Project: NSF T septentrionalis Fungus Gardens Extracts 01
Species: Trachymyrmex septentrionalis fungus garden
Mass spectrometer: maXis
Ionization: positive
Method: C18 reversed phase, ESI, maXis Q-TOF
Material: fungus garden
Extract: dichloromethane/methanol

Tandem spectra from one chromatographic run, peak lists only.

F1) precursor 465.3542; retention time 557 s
mz                 relative abundance
-------------------------------------
465.3512           100.00
213.1677           18.93
182.1151           16.87
186.1379           15.83
352.2152           15.66
243.2212           15.49
292.3116           14.62
228.1562           14.45
191.1062           14.28
193.0866           14.11
230.1365           13.94
223.0593           13.60
265.2746           13.60
223.1348           13.09
299.1997           12.56
335.3098           12.39
392.3024           12.22
445.2827           12.22
232.1516           12.05
389.2841           12.05
175.1528           11.53
341.2551           11.53
399.3236           11.36
367.0717           11.02
459.2124           10.85
217.1907           9.64
347.2693           9.30
299.1701           8.78

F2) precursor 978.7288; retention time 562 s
mz                 relative abundance
-------------------------------------
683.4861           100.00
230.0429           85.74
261.1844           76.17
479.3580           69.32
694.5756           64.01
976.7658           62.44
569.4398           61.39
447.2488           58.21
975.6125           58.21
181.0539           55.03
471.3410           54.51
191.1780           53.98
349.1872           52.90
286.1935           51.85
353.2454           51.33
580.4347           50.80
417.2996           50.28
509.3367           50.28
547.4207           50.28
976.6981           50.28
220.0946           47.62
765.3817           47.10
334.2610           46.58
351.2939           46.58
649.4778           46.58
183.1174           45.49
290.0843           44.97
820.5716           44.97

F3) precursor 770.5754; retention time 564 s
mz                 relative abundance
-------------------------------------
184.0725           100.00
290.2484           68.85
572.5059           64.75
308.2563           45.51
420.3512           39.16
300.2860           38.82
768.5959           37.04
245.2227           34.59
768.4813           31.81
388.2413           29.86
278.2464           28.54
273.2201           28.22
255.2144           27.42
311.2309           23.00
767.4900           22.51
576.5861           22.02
378.3366           21.86
261.1416           21.20
291.2297           21.20
217.1188           21.04
590.5092           20.56
766.6378           20.23
516.3151           20.07
390.3308           19.74
261.2141           19.58
215.1783           19.25
421.3445           19.25
576.5496           18.92

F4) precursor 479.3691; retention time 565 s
mz                 relative abundance
-------------------------------------
479.3670           100.00
347.1779           93.16
419.3448           87.70
291.1146           86.91
348.1785           64.99
292.1151           34.23
420.3538           22.77
403.2343           17.24
235.0534           12.68
477.3904           9.05
404.2375           8.20
423.3535           8.07
236.0525           7.68
191.1424           7.42
235.1319           7.09
179.0706           6.83
251.1340           6.83
237.0654           6.77
419.2921           6.63
197.1126           6.51
477.3393           6.31
335.2628           6.18
240.1231           6.05
277.1951           6.05
421.3712           5.59
365.3176           5.47
459.3817           5.47
282.0458           5.40

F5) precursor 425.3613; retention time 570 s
mz                 relative abundance
-------------------------------------
425.3583           100.00
411.3592           6.56
393.3492           6.36
286.2453           4.79
423.3666           4.69
213.1656           4.36
185.1402           4.26
208.2001           3.96
303.2635           3.73
245.1981           3.26
409.1649           3.03
217.1943           2.96
368.3002           2.93
197.1398           2.83
237.1205           2.83
203.1740           2.80
221.2223           2.66
384.3391           2.56
189.1271           2.50
209.1321           2.50
282.2153           2.50
189.1583           2.46
276.2717           2.46
215.1873           2.36
363.3015           2.33
315.2698           2.23
287.2001           2.20
367.2947           2.20

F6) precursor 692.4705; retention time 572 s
mz                 relative abundance
-------------------------------------
692.4676           100.00
632.4509           46.53
575.5087           46.31
364.2837           25.49
432.3304           24.80
227.1355           24.00
633.4427           20.94
576.5044           20.83
688.4235           16.15
633.3663           15.47
355.0892           14.90
613.4660           14.79
340.2128           13.09
597.4926           13.09
261.1453           12.85
341.2896           12.51
453.3281           12.40
247.1537           11.94
393.1249           11.83
392.2370           11.60
385.1045           11.49
269.1482           11.15
516.4719           11.15
527.4199           11.04
580.3641           11.04
596.4869           10.92
381.2497           10.69
277.1475           10.47

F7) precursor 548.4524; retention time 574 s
mz                 relative abundance
-------------------------------------
467.3734           100.00
468.3755           30.44
239.2363           6.95
469.3946           6.64
467.4474           5.30
375.2036           5.26
389.2924           4.88
546.5087           4.80
291.1993           4.45
314.1728           4.03
185.1276           3.76
345.3309           3.42
430.4254           3.38
293.2598           3.30
211.1448           3.23
316.2644           3.19
384.2894           3.11
431.2725           3.07
283.0994           2.99
240.2415           2.92
532.4000           2.88
363.3083           2.76
457.3934           2.69
548.4451           2.69
292.0200           2.49
283.2752           2.46
390.3523           2.46
219.1716           2.38

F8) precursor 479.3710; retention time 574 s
mz                 relative abundance
-------------------------------------
479.3665           100.00
477.3340           21.79
283.2793           20.74
419.3600           17.58
187.0693           17.40
285.1157           17.22
190.1212           14.42
299.1145           13.18
476.2480           13.00
255.1734           12.83
182.1215           12.66
383.3226           11.95
256.1831           10.02
379.2779           10.02
343.1714           9.84
264.1666           8.97
380.3742           7.73
402.7787           6.15
441.3239           5.80

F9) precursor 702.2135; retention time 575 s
mz                 relative abundance
-------------------------------------
355.0703           100.00
359.0284           60.64
299.0634           52.49
356.0688           37.08
225.0444           28.71
285.0114           25.90
341.0169           23.07
223.0636           21.13
357.0685           20.61
360.0295           20.51
281.0519           19.12
429.0886           15.98
373.0859           13.24
266.9988           12.78
371.0996           12.13
301.0594           11.99
300.0638           11.63
430.0904           9.08
224.0641           6.97
226.0443           6.92
361.0258           6.88
342.0221           6.52
343.0096           6.28
286.0122           5.55
297.0831           5.55
372.1078           4.57
282.0529           4.50
431.0893           4.31

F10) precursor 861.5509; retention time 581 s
mz                 relative abundance
-------------------------------------
415.1750           100.00
527.3003           90.38
471.2372           88.04
528.3050           33.96
563.2260           22.13
416.1767           22.02
619.2902           19.56
472.2390           19.17
731.4183           17.03
861.5480           13.32
675.3582           10.37
564.2271           7.51
732.4176           7.39
583.3610           7.34
529.3072           7.23
473.2428           7.03
620.2895           6.74
581.2344           6.05
676.3628           3.91
787.4787           3.81
843.5372           3.17
582.2389           2.81
565.2396           2.79
267.1211           2.64
417.1805           2.53
800.5117           2.41
621.2880           2.40
433.1873           2.25

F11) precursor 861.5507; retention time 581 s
mz                 relative abundance
-------------------------------------
415.1741           100.00
471.2378           84.52
527.2994           82.18
528.3041           33.79
416.1783           23.07
563.2272           21.59
731.4138           20.50
472.2404           18.41
619.2895           16.91
675.3497           16.71
861.5498           13.68
581.2348           10.89
564.2315           9.33
732.4191           8.80
267.1216           6.65
529.3057           6.65
583.3545           6.20
620.2916           5.78
676.3546           4.75
800.5463           4.07
219.1742           4.02
417.1807           3.90
473.2451           3.80
585.3597           3.33
787.4665           3.16
733.4181           2.96
859.5740           2.45
205.1224           2.36

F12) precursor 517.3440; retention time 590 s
mz                 relative abundance
-------------------------------------
363.1704           100.00
307.1087           80.57
251.0477           19.93
308.1123           16.66
364.1723           12.62
199.1502           8.33
461.3553           7.82
307.1979           6.56
502.4264           6.36
191.1151           5.76
370.2589           5.25
381.1686           5.15
209.1912           5.00
515.3555           4.90
185.1305           4.85
451.3420           4.69
263.2676           4.54
419.2209           4.54
250.0645           4.49
371.2198           4.14
305.3213           4.09
255.1783           4.04
189.2227           3.79
208.1749           3.79
347.3398           3.58
469.3553           3.58
345.6633           3.43
365.2343           3.43

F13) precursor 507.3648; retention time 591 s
mz                 relative abundance
-------------------------------------
507.3671           100.00
447.3419           86.33
448.3448           23.74
505.4567           9.43
505.3542           7.68
208.2025           5.94
446.8565           4.98
279.1651           4.28
446.3851           4.28
394.2563           3.97
334.1898           3.93
353.0000           3.36
448.2808           3.27
336.8102           3.23
438.1345           3.23
504.4456           3.23
290.1610           3.19
404.3589           3.19
221.0757           3.14
384.3351           3.01
349.2639           2.97
194.0563           2.93
197.0392           2.93
418.3337           2.93
215.1816           2.84
505.5654           2.71
423.3025           2.66
467.3546           2.58

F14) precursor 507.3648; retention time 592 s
mz                 relative abundance
-------------------------------------
507.3654           100.00
447.3448           98.34
448.3495           29.00
449.3493           6.07
505.3243           4.86
505.4588           3.79
208.2024           3.67
474.4663           3.16
208.2622           3.13
393.2115           2.98
177.0564           2.85
187.1079           2.79
177.0910           2.64
368.3865           2.55
215.1817           2.52
223.0252           2.43
387.3237           2.40
287.2727           2.34
189.1563           2.28
282.2852           2.25
388.3305           2.19
217.1949           2.16
395.2586           1.97

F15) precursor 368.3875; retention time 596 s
mz                 relative abundance
-------------------------------------
368.3887           100.00
312.3256           63.18
313.3272           20.04
284.2986           17.59
233.1006           10.06
213.9793           8.35
285.2920           8.35
199.9638           8.18
297.1959           5.89
270.2166           5.81
314.3601           5.32
366.3812           5.08
279.2361           4.91
280.1390           4.91
179.1111           4.75
281.0567           4.34
287.1290           3.35

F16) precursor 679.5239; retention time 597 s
mz                 relative abundance
-------------------------------------
391.2605           100.00
595.4645           35.91
521.3947           30.79
465.3271           27.69
392.2588           25.42
409.2642           19.63
483.3374           13.35
233.1259           13.23
522.4020           11.34
567.3984           11.34
279.1319           10.30
677.3608           9.75
437.3380           9.63
621.4039           8.54
355.2188           8.11
335.2676           7.81
231.1049           7.38
263.2028           7.20
410.2857           7.20
234.1291           7.14
536.3846           7.14
279.2819           7.01
317.1814           6.71
677.4500           6.10
289.1936           6.04
365.2280           5.91
377.3145           5.91
396.3707           5.91

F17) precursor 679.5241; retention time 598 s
mz                 relative abundance
-------------------------------------
391.2617           100.00
677.4932           37.70
521.3948           35.55
279.1341           34.40
409.2751           32.47
677.3742           30.27
679.5242           22.49
596.4661           19.56
335.1970           17.99
392.2655           17.42
437.3426           15.20
595.4698           14.77
483.3439           14.21
676.5082           12.06
568.4055           11.63
421.2673           10.57
297.1401           10.42
522.3974           10.35
465.3273           9.42
337.2708           9.14
353.2076           8.50
496.2593           8.42
215.1268           7.78
512.4442           7.50
265.1947           7.28
393.2654           7.28
259.2052           7.14
350.3582           6.99

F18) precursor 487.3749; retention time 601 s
mz                 relative abundance
-------------------------------------
455.3465           100.00
487.3730           52.44
456.3508           38.09
429.3291           14.00
195.0978           13.87
189.0887           9.71
426.7856           9.58
204.1011           9.46
485.3518           9.46
408.8136           8.95
456.9367           8.95
457.3611           8.70
342.1521           6.68
409.3363           6.68
453.2784           6.30
456.4551           6.18
415.3719           5.30
474.0872           5.17
451.2359           4.67
268.2722           4.41
439.2954           4.41
211.1900           3.53
395.3286           3.28

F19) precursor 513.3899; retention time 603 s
mz                 relative abundance
-------------------------------------
235.0931           100.00
513.3893           14.28
481.3759           10.51
237.0938           6.48
291.1184           4.97
175.1490           4.39
236.1020           4.12
328.2075           4.12
214.1341           4.08
482.3714           3.95
261.1859           3.73
459.3906           3.73
399.2512           3.59
495.4861           3.59
471.8031           3.41
179.0668           3.33
200.2016           3.33
426.4271           3.33
227.1721           3.24
420.2962           3.19
511.3778           3.10
219.1364           2.88
194.1180           2.84
233.0764           2.84
185.1279           2.79
199.1118           2.62
510.4653           2.53
191.1394           2.44

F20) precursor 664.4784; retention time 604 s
mz                 relative abundance
-------------------------------------
664.4789           100.00
552.3497           42.04
662.4981           28.98
553.3564           16.33
446.3262           11.95
492.3347           11.72
440.2294           11.21
260.1305           8.03
661.4537           7.89
396.2385           7.43
436.2578           7.01
336.2085           6.65
384.2510           6.46
661.5390           6.14
661.6231           5.95
548.3881           5.86
362.1888           5.77
380.2126           5.68
441.2346           5.26
313.2744           5.22
334.2083           5.22
508.3627           5.17
510.3417           5.17
662.4461           5.12
333.2647           5.03
262.1498           4.98
337.2680           4.80
372.2415           4.71

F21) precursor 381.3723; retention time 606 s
mz                 relative abundance
-------------------------------------
312.3249           100.00
177.1649           40.38
313.3421           31.15
279.2682           29.69
350.3539           27.00
363.2691           21.90
205.0929           18.98
339.3880           18.25
260.1352           17.03
197.1355           16.78
198.1859           16.78
349.3597           16.54
295.1979           16.06
196.1818           12.16
205.1916           10.95

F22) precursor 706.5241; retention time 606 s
mz                 relative abundance
-------------------------------------
706.5239           100.00
594.3981           52.20
595.4025           17.55
482.2724           15.94
575.5015           11.21
596.4125           10.82
563.5064           9.72
474.3727           9.63
597.4711           9.37
236.1474           8.93
483.2905           8.93
446.3536           8.54
704.5397           8.50
438.2854           7.40
334.1258           6.83
703.5313           6.52
548.3910           6.13
306.1339           5.91
307.1435           5.87
704.7071           5.87
660.5049           5.56
484.2920           5.34
280.1542           5.17
337.2868           4.95
550.4113           4.86
179.1080           4.73
530.3707           4.68
704.9637           4.68

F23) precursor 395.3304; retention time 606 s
mz                 relative abundance
-------------------------------------
395.3339           100.00
393.2063           27.13
241.1639           21.14
211.1469           18.78
377.3206           14.99
189.1658           14.83
227.1743           14.68
174.1319           13.41
379.3072           13.41
171.1189           13.09
197.1321           12.78
209.1288           12.46
323.2775           12.46
174.0987           12.15
238.1730           11.67
331.3309           11.36
363.2844           11.05
225.1626           10.57
249.1272           9.94
283.2456           9.78
183.1149           9.31
249.2232           9.31
214.1281           9.15
268.1776           9.15
223.1481           8.99
393.3537           8.84
270.1985           8.20
255.1739           7.26

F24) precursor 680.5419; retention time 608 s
mz                 relative abundance
-------------------------------------
465.3326           100.00
391.2592           75.15
279.1334           69.63
596.4813           47.41
483.3448           44.51
335.1955           42.04
595.4614           38.40
353.2066           33.03
521.3972           32.40
466.3382           32.20
392.2573           28.12
409.2678           27.76
437.3347           15.65
597.4781           14.10
243.2102           14.01
567.4050           13.83
563.4962           13.28
251.1470           13.20
233.1324           12.92
336.1938           11.29
307.2027           10.92
491.3776           10.92
677.3846           10.38
226.1029           10.28
678.5033           10.28
677.4750           10.01
619.4630           9.46
246.1476           9.19

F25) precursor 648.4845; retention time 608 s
mz                 relative abundance
-------------------------------------
177.0900           100.00
193.1204           83.84
337.2358           60.69
309.2043           58.25
559.3921           53.12
190.1227           47.31
286.1465           46.22
378.2374           45.53
470.3508           37.84
425.3242           35.03
407.2791           33.15
266.1776           32.15
490.3604           28.56
265.1756           28.00
178.0893           27.69
304.1562           26.34
560.3984           25.00
406.2134           22.55
336.2232           21.98
310.2028           20.53
209.1113           19.75
219.1718           18.97
288.1499           18.64
258.1544           18.30
463.3507           18.30
379.2367           18.08
194.1260           17.64
223.1324           14.84

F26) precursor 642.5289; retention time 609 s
mz                 relative abundance
-------------------------------------
313.2747           100.00
265.1779           59.42
177.0884           53.47
337.2307           36.87
193.1208           29.17
309.2009           28.37
314.2729           28.17
336.2606           19.27
640.4034           18.68
339.2843           16.19
335.2541           15.88
469.3524           13.28
284.1358           11.69
382.3594           11.39
315.2697           10.99
213.1068           10.49
269.2266           9.89
296.1933           9.69
233.2296           8.89
397.2931           8.89
267.2526           8.79
214.1328           8.69
221.0692           7.89
245.1111           7.69
346.3778           7.69
205.0786           7.59
211.0903           7.59
261.2200           7.59

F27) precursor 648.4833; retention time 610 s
mz                 relative abundance
-------------------------------------
286.1422           100.00
378.2296           80.62
406.2200           56.45
190.1217           39.77
304.1492           28.12
379.2348           26.07
309.2023           25.90
305.1539           25.83
350.1623           25.73
519.3610           24.83
276.1595           23.11
217.1089           22.78
360.2119           21.70
407.2246           21.45
332.2215           19.47
463.2835           17.82
322.1733           17.74
490.3455           16.92
177.0879           16.00
287.1428           14.77
237.1466           13.87
227.1230           13.70
263.1235           13.37
265.1797           13.28
646.6193           12.62
614.4955           12.46
245.1134           11.96
646.4525           11.39

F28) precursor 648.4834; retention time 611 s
mz                 relative abundance
-------------------------------------
286.1441           100.00
378.2274           91.60
304.1548           86.82
322.1650           56.64
217.1032           54.10
519.3703           47.02
190.1232           36.96
648.4833           33.84
490.3532           33.76
434.2891           32.64
350.1607           31.01
379.2271           28.32
287.1442           26.68
332.2224           25.85
360.2137           25.49
406.2187           19.45
462.2766           19.08
305.1565           16.47
263.1239           15.94
407.2733           15.65
424.2409           15.50
646.4466           14.23
559.4009           14.09
520.3635           13.42
364.3614           12.74
219.1785           12.60
245.1128           12.52
646.6184           12.52

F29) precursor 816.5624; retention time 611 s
mz                 relative abundance
-------------------------------------
816.5594           100.00
814.5391           26.32
283.1153           11.37
815.0266           10.94
265.1174           9.34
756.5351           9.07
380.1645           7.20
325.1297           7.04
362.1618           6.10
320.1447           5.90
593.2878           5.73
474.1991           4.97
290.1775           4.80
644.4144           4.77
813.5758           4.60
184.0723           4.57
758.5754           4.37
263.0921           3.93
284.1181           3.84
654.4597           3.74
757.5163           3.74
518.3632           3.63
344.1504           3.53
217.0839           3.37
760.5443           3.37
391.2818           3.34
511.1869           3.27
813.4227           3.27

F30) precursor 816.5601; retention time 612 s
mz                 relative abundance
-------------------------------------
816.5551           100.00
814.5397           33.62
283.1100           19.87
756.5338           14.56
184.0773           10.02
293.1734           9.94
281.0992           9.69
320.1470           9.45
380.1867           8.36
362.1711           7.75
247.0919           7.54
757.5510           7.10
253.1279           6.41
237.1115           6.29
411.3848           6.08
754.5051           5.60
344.1530           5.51
261.1529           5.35
521.4082           5.03
270.1107           4.91
346.1732           4.91
315.0253           4.70
393.2983           4.66
200.1192           4.62
376.2928           4.62
399.1761           4.62
758.5325           4.54
237.0757           4.42

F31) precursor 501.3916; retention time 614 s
mz                 relative abundance
-------------------------------------
501.3892           100.00
469.3692           79.44
470.3693           40.62
189.0947           6.61
296.1630           5.33
311.3331           5.12
488.3691           5.01
207.9910           4.69
471.3677           4.26
487.3508           3.95
249.1627           3.68
471.4096           3.68
233.0896           3.52
385.3532           3.41
439.3155           3.04
452.1177           3.04
474.1352           3.04
244.1167           2.88
309.0103           2.67
470.2099           2.24
494.1727           2.19
487.3852           1.81
473.7987           1.76
472.3389           1.60

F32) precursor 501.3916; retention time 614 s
mz                 relative abundance
-------------------------------------
501.3909           100.00
469.3647           93.85
470.3677           38.26
405.3658           7.04
291.1498           5.83
217.0330           5.23
471.4016           4.46
177.1260           4.24
379.2644           4.02
217.1195           3.91
332.0630           3.80
441.3027           3.80
471.3646           3.80
195.1121           3.63
467.3635           3.58
499.3565           3.58
482.2971           3.41
242.0663           3.25
455.3429           3.25
210.8623           2.97
202.9649           2.92
239.1181           2.81
497.3098           2.26
442.4277           2.15
233.0652           1.98

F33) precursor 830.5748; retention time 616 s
mz                 relative abundance
-------------------------------------
830.5723           100.00
334.1618           15.33
770.5522           10.08
650.5773           6.56
828.5571           5.89
769.5393           5.09
771.5475           5.04
339.1533           4.33
658.4229           3.92
599.4944           3.21
288.1752           3.12
352.1743           3.09
295.1172           2.84
297.1346           2.80
669.6047           2.70
829.0551           2.57
767.8337           2.54
768.5351           2.50
270.1487           2.45
217.1102           2.41
744.7186           2.41
503.3813           2.36
187.0743           2.31
232.1040           2.31
349.2198           2.29
812.5087           2.29
335.1639           2.27
424.2476           2.27

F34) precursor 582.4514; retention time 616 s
mz                 relative abundance
-------------------------------------
532.4193           100.00
533.4174           63.92
370.3466           54.20
252.1049           23.77
371.3457           18.76
266.1173           10.67
356.3337           10.02
267.1253           9.92
280.1401           9.92
534.4158           7.95
504.4156           7.72
254.1113           7.49
307.1587           7.16
253.1080           7.07
550.4167           6.27
501.4049           6.13
256.1263           6.08
357.3356           5.94
370.4014           5.62
226.2634           5.33
242.1145           5.01
310.3066           4.96
322.1899           4.91
405.3463           4.68
580.5225           4.45
264.1334           4.40
189.0911           4.26
231.1526           4.12

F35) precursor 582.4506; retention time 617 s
mz                 relative abundance
-------------------------------------
532.4136           100.00
370.3459           31.49
533.4174           21.88
254.1159           21.57
266.1175           18.51
371.3488           16.80
534.4203           10.50
308.1613           9.67
268.1308           9.36
252.1030           8.58
280.1295           8.40
517.3863           7.65
267.1241           6.21
205.1262           6.04
272.1321           6.04
356.3352           5.91
275.1347           5.77
253.1073           5.64
239.1096           5.34
280.2714           5.34
170.1007           5.25
224.1037           5.25
396.3642           5.25
230.1300           5.12
550.4229           5.12
217.1174           4.77
240.0968           4.68
259.0638           4.68

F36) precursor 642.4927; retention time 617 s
mz                 relative abundance
-------------------------------------
229.0698           100.00
202.0705           75.54
211.0604           71.68
213.0728           46.41
398.3293           45.97
426.3244           33.79
184.0600           32.42
230.0709           30.37
193.0549           25.83
314.1958           24.46
296.1806           22.52
286.2026           17.64
336.2758           15.81
185.0744           15.70
194.0532           15.25
313.2704           14.79
316.2208           13.77
622.5471           13.54
268.1914           13.31
220.0851           12.85
315.2009           12.74
193.0828           11.04
253.0806           11.04
432.2346           10.35
333.2106           10.24
441.1650           10.13
271.1510           9.56
311.2498           9.44

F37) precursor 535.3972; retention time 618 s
mz                 relative abundance
-------------------------------------
535.3948           100.00
475.3820           60.16
282.2810           23.90
255.1126           18.75
266.9344           15.31
209.0812           14.22
533.6221           13.75
445.8197           12.96
476.3601           12.50
369.2750           11.25
532.3416           10.94
367.3391           10.47
349.1786           10.00
489.2732           9.38
362.1252           9.22
392.2259           8.44
218.1983           8.12
233.0821           7.97
423.2748           7.81
503.4134           7.81
419.2404           6.56
211.0231           6.41
363.8776           5.62
376.2694           5.31
514.3828           5.16

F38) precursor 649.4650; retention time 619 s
mz                 relative abundance
-------------------------------------
649.4639           100.00
647.4520           28.32
537.3390           14.58
213.0716           7.56
538.3435           7.01
535.3218           6.46
211.0634           4.69
589.4521           4.08
425.2064           3.41
406.2266           3.32
229.0701           3.26
477.3174           3.22
214.0803           3.16
378.2321           3.10
195.0661           2.98
536.3267           2.95
337.2709           2.66
304.1585           1.99
590.4543           1.99
646.4528           1.95
360.2147           1.89
193.0542           1.83
335.2552           1.73
339.2894           1.62
233.1174           1.56
212.0615           1.52
646.6133           1.52
241.1971           1.51

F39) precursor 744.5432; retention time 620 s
mz                 relative abundance
-------------------------------------
744.5381           100.00
600.5072           28.81
742.5211           15.77
599.5119           14.97
684.5212           10.07
601.5030           9.82
251.0963           7.33
632.4122           6.41
337.2738           6.17
308.1539           4.95
685.5160           4.59
270.1048           4.54
263.2365           4.32
572.3832           3.90
333.2500           3.74
208.2039           3.68
564.5358           3.49
282.2756           3.46
666.5170           3.38
189.0895           3.24
602.5038           3.21
265.2737           3.18
175.1466           3.07
207.1756           3.07
293.0732           2.93
405.3467           2.88
481.3769           2.82
683.5389           2.82

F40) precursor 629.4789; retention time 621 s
mz                 relative abundance
-------------------------------------
629.4774           100.00
213.0755           53.61
317.2097           33.15
373.2336           20.13
177.0853           19.49
429.3424           10.31
251.1684           9.89
223.0624           8.56
355.0759           8.50
247.1100           7.94
313.2760           7.73
207.1720           7.38
627.6669           7.31
610.0790           7.03
196.0745           6.82
552.3696           6.68
239.2579           6.34
176.1516           6.27
252.1109           6.20
194.0555           6.06
197.1339           5.99
374.2383           5.85
256.1708           5.78
325.2036           5.78
243.1340           5.50
317.1553           5.50
309.2710           5.43
353.2750           5.36

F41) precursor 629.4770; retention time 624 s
mz                 relative abundance
-------------------------------------
629.4776           100.00
317.2095           40.62
335.2548           24.77
373.2359           12.94
318.2115           11.82
374.2263           9.20
353.2341           8.01
319.2191           7.78
232.0605           6.41
217.1956           6.35
299.0612           6.29
283.2822           5.94
609.4091           5.76
179.1436           5.70
339.1978           5.70
347.2286           5.64
313.2688           5.46
373.2787           5.17
209.1319           5.11
236.1098           4.99
319.1850           4.99
360.0264           4.99
241.1953           4.93
355.0777           4.93
319.3278           4.45
216.0638           4.39
627.5032           4.39
353.2763           4.33

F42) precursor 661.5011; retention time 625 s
mz                 relative abundance
-------------------------------------
661.4985           100.00
349.2350           31.23
405.2579           14.58
314.2761           14.50
659.4255           12.11
659.5198           10.82
659.4827           10.42
578.4476           9.72
477.3090           9.39
658.4948           8.94
313.2781           8.42
350.2383           8.23
297.2068           7.77
601.4486           7.71
405.3554           7.39
534.3896           7.25
631.4993           7.25
226.0789           7.19
507.3662           7.19
307.1477           7.06
202.1731           6.41
659.5535           6.28
349.1155           6.15
385.3399           5.83
251.0925           5.76
468.3070           5.70
366.2276           5.63
273.0995           5.57

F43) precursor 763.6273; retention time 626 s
mz                 relative abundance
-------------------------------------
760.6078           100.00
761.6109           69.57
498.3763           61.80
763.6280           58.21
499.3797           32.57
500.3907           28.79
759.5976           23.58
236.1492           18.82
480.3697           14.99
501.3976           8.38
502.4052           7.76
621.4854           6.79
599.5040           5.27
496.3618           5.09
497.3685           4.67
482.3856           4.43
673.5347           3.98
237.1487           3.55
761.5199           3.29
622.4780           3.25
478.3643           3.03
484.3911           2.92
479.3506           2.82
685.5624           2.77
503.4182           2.52
674.5399           2.45
703.5159           2.37
227.1807           2.36

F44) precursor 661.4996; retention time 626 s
mz                 relative abundance
-------------------------------------
661.4976           100.00
659.5104           25.22
507.3618           23.17
405.2585           21.95
349.2335           21.42
297.2045           15.48
267.1609           12.19
658.5060           12.19
477.3162           10.67
549.4351           10.14
208.1276           9.53
217.1914           9.30
219.1531           9.15
406.2752           8.76
239.2350           8.23
244.1575           8.08
252.1835           7.54
298.2073           7.47
378.2450           7.39
601.4688           7.39
601.4437           7.24
313.2778           7.01
319.2008           7.01
273.1794           6.93
533.3829           6.86
532.4012           6.71
195.1139           6.63
374.2350           6.56

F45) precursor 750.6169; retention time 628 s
mz                 relative abundance
-------------------------------------
748.5303           100.00
750.6219           84.23
377.3176           42.72
748.6052           39.21
747.5214           28.59
636.4035           24.94
378.3243           18.43
746.5423           13.90
576.4960           11.93
251.0873           11.28
575.5041           11.28
308.1438           9.48
488.3961           8.83
498.3728           8.06
395.3008           7.93
424.3608           7.28
423.3567           6.98
178.1646           6.74
405.2895           6.56
187.1493           6.32
349.1543           6.26
213.1552           6.20
251.1532           6.20
277.1909           6.15
275.1559           6.09
490.3544           6.03
687.4814           5.97
635.3755           5.91

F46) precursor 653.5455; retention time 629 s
mz                 relative abundance
-------------------------------------
264.1222           100.00
262.1067           70.51
544.3607           32.52
282.1342           24.82
192.1408           18.73
220.0959           17.46
280.1180           17.22
190.1230           16.27
265.1250           15.71
263.1138           12.84
236.1304           12.82
218.1212           11.27
234.1126           9.75
225.0726           7.50
179.0722           7.20
193.1450           6.63
432.2326           6.50
206.1194           5.23
190.0859           4.64
281.1192           4.52
634.5847           4.41
398.3300           4.27
650.4667           3.68
222.1055           3.59
380.3126           3.52
278.2497           3.36
283.1356           3.30
216.1000           3.25

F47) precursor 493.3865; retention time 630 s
mz                 relative abundance
-------------------------------------
493.3816           100.00
381.2612           68.21
269.1371           25.51
200.1120           15.11
476.3496           12.60
381.3490           11.65
405.3676           10.86
407.8116           10.08
490.1862           8.66
413.3173           8.34
491.4247           8.19
243.2112           8.03
270.1414           6.77
475.4724           5.83
383.7198           5.36

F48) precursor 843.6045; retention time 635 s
mz                 relative abundance
-------------------------------------
843.6082           100.00
217.1056           30.52
783.5793           27.42
784.5886           20.62
761.5969           16.20
671.4626           12.93
339.1067           11.21
731.4777           10.39
762.6091           9.41
575.5117           9.25
732.4763           8.67
319.0825           8.35
275.0899           7.78
247.0921           7.61
202.1719           7.53
400.2317           7.53
203.0846           7.37
841.6424           7.37
239.1799           7.28
381.1158           7.04
626.5875           7.04
840.6638           6.96
591.4133           6.79
441.3778           6.71
526.3693           6.63
408.3220           6.46
320.1915           6.30
325.2270           6.30

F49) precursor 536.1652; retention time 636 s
mz                 relative abundance
-------------------------------------
299.0598           100.00
281.0522           51.27
344.9810           39.23
282.2791           39.06
300.0622           28.03
301.0590           21.39
326.9669           21.31
415.0329           11.58
283.0268           11.04
285.0060           10.97
416.0335           9.58
282.0500           9.19
346.9771           9.03
328.9627           8.18
359.0345           7.80
533.4977           7.26
324.9902           7.10
208.0410           6.72
343.0078           6.72
262.2435           6.41
282.9489           6.26
267.0083           5.94
284.0338           5.94
411.3688           5.79
226.0412           5.64
197.1327           5.56
224.0914           5.56
227.0255           5.56

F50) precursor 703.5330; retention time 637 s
mz                 relative abundance
-------------------------------------
265.1750           100.00
337.2361           76.86
177.0898           65.87
193.1227           52.15
355.0723           21.95
575.4963           19.76
353.2687           18.99
266.1827           18.88
425.3122           18.33
281.2062           17.46
594.3891           15.59
594.4158           15.59
178.0909           14.16
437.2630           14.05
701.5320           13.06
221.1609           12.29
355.2471           11.30
603.5377           11.30
243.1004           10.86
443.2473           10.86
207.1015           10.75
286.0120           10.75
341.0251           10.54
426.3205           10.54
553.5915           10.32
198.1333           10.10
375.0808           10.10
258.0774           9.88

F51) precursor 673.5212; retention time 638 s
mz                 relative abundance
-------------------------------------
177.0888           100.00
337.2340           83.40
193.1203           39.26
265.1809           35.74
425.3210           19.26
338.2359           18.41
497.3823           18.01
673.5118           14.11
266.1763           13.53
498.3851           10.88
575.5011           10.42
353.2684           9.43
194.1196           8.58
342.3089           7.71
670.5443           7.39
576.4974           7.06
296.2566           6.73
499.3898           6.67
341.3109           6.60
547.3864           6.40
263.2366           6.34
670.6027           6.20
577.5031           6.13
233.0720           6.07
329.2116           6.00
523.4373           6.00
307.1814           5.54
562.3928           5.41
